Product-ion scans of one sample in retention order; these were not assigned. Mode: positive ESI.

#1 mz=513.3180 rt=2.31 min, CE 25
104.1072=31%
105.1104=15%
155.0105=8%
184.0731=28%
185.0768=15%
186.0772=22%
187.0807=4%
341.3040=100%
477.2965=5%
495.3526=10%

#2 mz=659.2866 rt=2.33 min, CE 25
89.0601=1%
133.0861=1%
164.8137=1%
164.8307=1%
184.0728=1%
313.2738=1%
314.2755=1%
391.1615=1%
476.3440=1%
572.3199=1%
644.2662=1%
659.2863=100%

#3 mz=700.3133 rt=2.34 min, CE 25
184.0741=23%
252.0311=5%
259.1683=5%
301.2374=15%
440.3488=7%
659.2861=100%

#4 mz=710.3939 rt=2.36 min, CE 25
184.0730=100%
198.9462=10%
301.2235=32%
370.1310=10%

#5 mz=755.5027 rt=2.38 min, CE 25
83.9424=3%
104.1073=6%
175.9452=3%
184.0730=11%
755.5020=100%

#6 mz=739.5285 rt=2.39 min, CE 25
102.1280=11%
103.1313=2%
184.8729=1%
184.8939=1%
403.2625=2%
459.2899=1%
477.3001=1%
739.5281=100%

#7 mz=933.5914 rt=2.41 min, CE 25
93.0887=5%
104.1072=18%
144.8980=5%
155.0108=7%
159.9148=5%
184.0729=30%
216.0631=5%
265.2552=5%
313.2731=91%
339.2886=100%
393.2387=9%
419.2568=6%
436.2830=21%
454.2964=25%
454.3563=4%
462.2975=21%
480.3081=38%
496.3384=31%

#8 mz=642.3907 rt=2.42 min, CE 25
159.0779=8%
164.0010=4%
191.9963=18%
192.0562=65%
251.0695=13%
299.0817=8%
414.3090=9%
539.3269=5%
555.3215=100%
583.3145=7%
642.3907=55%

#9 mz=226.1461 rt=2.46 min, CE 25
211.1226=45%
226.1459=100%

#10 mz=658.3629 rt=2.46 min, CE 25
89.0598=7%
133.0855=9%
179.9744=4%
184.0730=9%
207.9703=30%
208.0302=30%
267.0437=15%
301.2254=5%
313.2731=19%
385.2727=6%
430.2819=5%
475.3404=11%
555.3049=4%
571.2966=100%
599.3097=9%
658.3664=42%

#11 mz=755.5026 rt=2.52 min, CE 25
104.1078=5%
184.0727=15%
222.2258=4%
586.4893=4%
600.4332=4%
755.4970=100%

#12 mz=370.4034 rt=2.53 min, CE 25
227.2309=1%
301.2234=1%
370.4035=100%

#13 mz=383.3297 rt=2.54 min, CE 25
81.0702=5%
95.0858=3%
99.0441=2%
144.8928=2%
163.1473=2%
324.2973=2%
365.3139=3%
383.3289=100%

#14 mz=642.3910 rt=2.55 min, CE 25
148.0064=4%
159.0778=7%
191.9962=16%
192.0562=58%
251.0693=11%
283.0870=4%
299.0820=8%
414.3100=7%
539.3267=6%
555.3217=100%
568.3552=5%
583.3144=7%
642.3907=52%

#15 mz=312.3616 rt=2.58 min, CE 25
78.0879=1%
78.0931=1%
277.2148=1%
301.2127=1%
301.2489=1%
312.3615=100%

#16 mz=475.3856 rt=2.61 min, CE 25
194.1148=100%

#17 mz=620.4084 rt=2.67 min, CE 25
135.0804=6%
185.0977=100%
576.4179=56%
620.4082=17%

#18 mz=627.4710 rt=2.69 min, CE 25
104.1072=100%

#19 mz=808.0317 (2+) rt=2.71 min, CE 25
86.0968=8%
104.1071=87%
146.9814=5%
184.0729=48%
487.2784=80%
488.2818=11%
546.3518=100%
547.3550=17%
1069.7101=6%

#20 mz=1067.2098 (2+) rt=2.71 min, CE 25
86.0967=4%
104.1071=100%
105.1105=5%
184.0727=9%
524.3688=7%
543.3415=5%
543.8444=4%
544.3380=6%
805.0239=5%
805.5264=7%
1067.2089=18%

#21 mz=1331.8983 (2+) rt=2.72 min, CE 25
86.0967=6%
104.1071=77%
487.2782=43%
488.2811=9%
546.3513=100%
547.3549=28%
1069.7148=26%
1070.7190=18%

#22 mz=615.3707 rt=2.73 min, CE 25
86.0965=5%
104.1071=41%
105.1105=8%
122.0596=11%
123.0626=5%
140.0703=15%
158.0806=15%
159.0839=5%
176.0911=12%
220.0363=8%
294.0723=5%
301.2450=5%
341.3042=40%
342.3072=100%
487.2789=11%
488.2814=50%
543.3259=31%
547.3548=43%
561.3374=27%

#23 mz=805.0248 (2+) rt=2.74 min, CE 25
86.0968=5%
104.1071=100%
184.0730=8%
506.3592=5%
543.3428=14%
543.8441=5%
805.0254=11%
982.5807=7%

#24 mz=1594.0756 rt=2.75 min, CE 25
86.0968=9%
104.1071=100%
105.1104=6%
487.2780=55%
488.2814=24%
538.3846=4%
546.3513=90%
547.3547=43%
1069.7142=16%
1070.7177=26%

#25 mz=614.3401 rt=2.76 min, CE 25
104.1072=36%
122.0600=11%
140.0704=13%
158.0809=17%
176.0914=14%
220.0365=10%
294.0732=5%
341.3042=100%
487.2787=43%
542.3233=25%
546.3522=39%
560.3337=23%

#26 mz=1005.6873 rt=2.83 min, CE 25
104.1072=42%
184.0730=46%
506.3594=13%
524.3701=100%

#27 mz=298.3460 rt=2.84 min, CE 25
298.2822=1%
298.3461=100%

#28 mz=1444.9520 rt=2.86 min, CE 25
310.3097=5%
341.3040=99%
421.2706=10%
464.3127=41%
482.3231=100%

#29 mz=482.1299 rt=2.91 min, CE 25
155.0098=5%
310.3094=7%
341.3040=100%

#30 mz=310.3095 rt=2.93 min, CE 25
77.5747=1%
310.3094=100%

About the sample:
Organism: Mus musculus
Instrument: Thermo Q Exactive Plus Orbitrap
Material: liver
Genotype: wild type
Time: 3 h NAC
Treatment: 24 h fasting then N-acetylcysteine
Method: positive mode, reversed phase C18
This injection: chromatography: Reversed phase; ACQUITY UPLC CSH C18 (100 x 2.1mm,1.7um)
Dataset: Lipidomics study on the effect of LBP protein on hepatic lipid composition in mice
